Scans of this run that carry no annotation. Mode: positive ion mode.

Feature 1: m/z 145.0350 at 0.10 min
| 84.960 | 18 |
| 97.007 | 7 |
| 104.009 | 4 |
| 121.966 | 11 |
| 122.019 | 100 |

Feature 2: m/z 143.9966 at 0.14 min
| 84.960 | 100 |
| 97.007 | 15 |
| 102.013 | 4 |
| 102.970 | 14 |
| 120.023 | 42 |
| 120.980 | 4 |
| 121.966 | 6 |
| 122.019 | 48 |

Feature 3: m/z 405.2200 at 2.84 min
| 57.031 | 4 |
| 294.983 | 5 |
| 387.213 | 11 |
| 405.223 | 100 |

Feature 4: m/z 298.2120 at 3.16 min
| 84.055 | 13 |
| 156.113 | 32 |
| 284.860 | 4 |
| 298.211 | 100 |

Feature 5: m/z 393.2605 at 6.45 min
| 61.183 | 4 |
| 71.990 | 4 |
| 76.625 | 4 |
| 96.285 | 5 |
| 393.260 | 100 |

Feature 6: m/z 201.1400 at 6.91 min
| 64.978 | 5 |
| 119.957 | 4 |
| 131.085 | 6 |
| 145.100 | 4 |
| 149.856 | 4 |
| 159.117 | 6 |
| 161.977 | 4 |
| 186.116 | 5 |
| 201.138 | 100 |

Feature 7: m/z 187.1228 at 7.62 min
| 52.900 | 3 |
| 83.086 | 4 |
| 88.022 | 28 |
| 122.965 | 17 |
| 187.123 | 100 |

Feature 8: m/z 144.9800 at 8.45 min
| 62.929 | 17 |
| 103.955 | 12 |
| 121.966 | 100 |
| 144.982 | 5 |

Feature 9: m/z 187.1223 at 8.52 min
| 65.968 | 1 |
| 88.021 | 10 |
| 122.964 | 12 |
| 177.912 | 2 |
| 187.122 | 100 |

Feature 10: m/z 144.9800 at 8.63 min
| 62.929 | 20 |
| 103.955 | 15 |
| 121.966 | 100 |
| 144.982 | 4 |

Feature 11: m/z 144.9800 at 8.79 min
| 62.929 | 18 |
| 103.955 | 12 |
| 121.966 | 100 |
| 144.982 | 4 |

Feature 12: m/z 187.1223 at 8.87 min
| 83.085 | 1 |
| 88.022 | 10 |
| 109.891 | 1 |
| 122.964 | 8 |
| 187.122 | 100 |

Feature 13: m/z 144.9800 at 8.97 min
| 62.929 | 20 |
| 103.955 | 12 |
| 121.966 | 100 |
| 144.982 | 4 |

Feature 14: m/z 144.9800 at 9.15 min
| 62.929 | 24 |
| 103.955 | 14 |
| 120.965 | 2 |
| 121.966 | 100 |
| 144.982 | 5 |

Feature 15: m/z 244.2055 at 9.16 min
| 53.680 | 5 |
| 53.832 | 5 |
| 57.356 | 5 |
| 72.601 | 7 |
| 76.177 | 9 |
| 244.207 | 100 |

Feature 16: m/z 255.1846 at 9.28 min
| 62.067 | 6 |
| 163.985 | 6 |
| 255.185 | 100 |

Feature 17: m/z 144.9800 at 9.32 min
| 62.929 | 18 |
| 103.955 | 13 |
| 121.966 | 100 |
| 144.982 | 4 |

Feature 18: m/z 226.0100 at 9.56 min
| 69.070 | 100 |
| 91.054 | 70 |
| 221.843 | 74 |

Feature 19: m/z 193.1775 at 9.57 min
| 66.978 | 4 |
| 83.055 | 4 |
| 134.096 | 8 |
| 146.058 | 5 |
| 193.178 | 100 |

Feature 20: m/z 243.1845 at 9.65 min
| 66.939 | 4 |
| 151.122 | 4 |
| 243.185 | 100 |

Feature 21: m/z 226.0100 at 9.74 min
| 69.070 | 100 |
| 82.072 | 62 |

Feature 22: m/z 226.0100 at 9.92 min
| 65.917 | 64 |
| 76.005 | 60 |
| 91.054 | 100 |
| 202.246 | 70 |

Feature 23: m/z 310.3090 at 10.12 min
| 160.965 | 5 |
| 246.977 | 31 |
| 264.987 | 5 |
| 295.052 | 4 |
| 310.308 | 100 |

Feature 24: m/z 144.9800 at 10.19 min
| 62.929 | 20 |
| 103.955 | 11 |
| 121.966 | 100 |
| 144.982 | 6 |

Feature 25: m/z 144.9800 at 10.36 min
| 62.929 | 20 |
| 103.955 | 16 |
| 121.966 | 100 |
| 144.982 | 5 |

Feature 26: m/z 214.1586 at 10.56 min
| 58.049 | 4 |
| 64.890 | 5 |
| 194.133 | 6 |
| 214.158 | 100 |

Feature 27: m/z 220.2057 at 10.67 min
| 50.933 | 4 |
| 220.206 | 100 |

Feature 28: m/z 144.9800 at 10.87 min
| 62.929 | 19 |
| 103.955 | 12 |
| 121.966 | 100 |
| 144.982 | 4 |

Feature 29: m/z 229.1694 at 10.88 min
| 88.124 | 2 |
| 96.893 | 2 |
| 117.039 | 2 |
| 137.866 | 2 |
| 229.169 | 100 |

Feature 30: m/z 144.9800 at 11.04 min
| 62.929 | 20 |
| 103.955 | 13 |
| 121.966 | 100 |
| 144.982 | 4 |

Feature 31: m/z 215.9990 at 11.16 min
| 64.947 | 11 |
| 87.977 | 100 |
| 173.988 | 41 |
| 190.974 | 13 |

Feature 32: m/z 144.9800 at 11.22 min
| 62.929 | 15 |
| 103.955 | 12 |
| 121.966 | 100 |
| 144.982 | 5 |

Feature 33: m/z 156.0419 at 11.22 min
| 115.964 | 100 |
| 156.042 | 82 |

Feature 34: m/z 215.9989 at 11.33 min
| 87.977 | 100 |
| 131.975 | 12 |
| 153.160 | 10 |
| 173.989 | 49 |

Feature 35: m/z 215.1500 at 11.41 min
| 55.074 | 3 |
| 87.977 | 30 |
| 173.989 | 16 |
| 215.154 | 100 |

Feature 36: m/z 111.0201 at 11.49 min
| 59.950 | 38 |
| 69.045 | 94 |
| 70.065 | 100 |
| 88.004 | 78 |

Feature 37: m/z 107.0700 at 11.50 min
| 63.805 | 8 |
| 65.025 | 8 |
| 70.362 | 8 |
| 93.832 | 11 |
| 107.073 | 100 |

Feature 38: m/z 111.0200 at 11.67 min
| 69.045 | 75 |
| 70.029 | 27 |
| 70.065 | 100 |
| 83.060 | 37 |
| 93.045 | 29 |

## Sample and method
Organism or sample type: Rattus
Acquired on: Q Exactive
Preparation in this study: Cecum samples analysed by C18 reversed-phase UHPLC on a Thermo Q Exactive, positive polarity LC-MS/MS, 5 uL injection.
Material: cecum
Method: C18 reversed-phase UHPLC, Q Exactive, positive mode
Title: SEED - Rat Cecum
Repository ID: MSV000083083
